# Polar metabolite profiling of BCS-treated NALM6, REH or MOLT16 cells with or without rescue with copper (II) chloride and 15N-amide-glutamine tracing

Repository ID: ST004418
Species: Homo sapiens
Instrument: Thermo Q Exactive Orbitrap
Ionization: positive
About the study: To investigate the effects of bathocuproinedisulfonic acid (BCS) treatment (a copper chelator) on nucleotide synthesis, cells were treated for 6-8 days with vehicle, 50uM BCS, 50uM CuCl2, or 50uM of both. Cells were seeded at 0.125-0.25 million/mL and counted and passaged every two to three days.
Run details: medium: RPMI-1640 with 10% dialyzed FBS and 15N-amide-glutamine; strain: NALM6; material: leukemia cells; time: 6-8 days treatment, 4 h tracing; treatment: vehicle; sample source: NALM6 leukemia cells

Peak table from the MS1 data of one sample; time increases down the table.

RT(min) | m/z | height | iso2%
3.40 | 142.050 | 2.5e5 | -
3.40 | 484.900 | 1.4e5 | -
3.40 | 239.175 | 1.1e5 | -
3.40 | 522.356 | 8.3e4 | -
3.40 | 435.315 | 6.1e4 | -
3.40 | 120.068 | 6.1e4 | -
3.42 | 126.103 | 4.1e5 | -
3.42 | 100.039 | 2.6e5 | -
3.42 | 153.114 | 2.6e5 | -
3.42 | 288.070 | 1.8e5 | -
3.42 | 134.060 | 1.7e5 | -
3.42 | 245.065 | 1.5e5 | -
3.42 | 201.087 | 1.1e5 | -
3.42 | 271.044 | 1.1e5 | -
3.42 | 146.118 | 9.2e4 | -
3.44 | 910.846 | 4.7e5 | -
3.44 | 214.071 | 2.0e5 | -
3.44 | 157.061 | 1.4e5 | -
3.44 | 306.081 | 1.3e5 | -
3.44 | 472.915 | 1.0e5 | -
3.44 | 348.063 | 9.1e4 | -
3.44 | 377.144 | 8.5e4 | -
3.44 | 506.257 | 8.1e4 | -
3.44 | 280.099 | 7.7e4 | -
3.47 | 121.040 | 1.2e5 | -
3.47 | 900.856 | 1.1e5 | -
3.47 | 548.011 | 8.6e4 | -
3.47 | 469.906 | 8.0e4 | -
3.47 | 124.076 | 7.5e4 | -
3.49 | 905.890 | 4.5e5 | 41
3.49 | 599.056 | 1.7e5 | -
3.49 | 128.071 | 1.2e5 | -
3.49 | 294.115 | 9.8e4 | -
3.49 | 200.056 | 9.3e4 | -
3.49 | 354.335 | 7.9e4 | -
3.49 | 385.048 | 7.8e4 | -
3.49 | 822.632 | 7.1e4 | -
3.52 | 95.060 | 6.7e5 | -
3.52 | 124.039 | 1.6e5 | -
3.52 | 912.844 | 1.6e5 | -
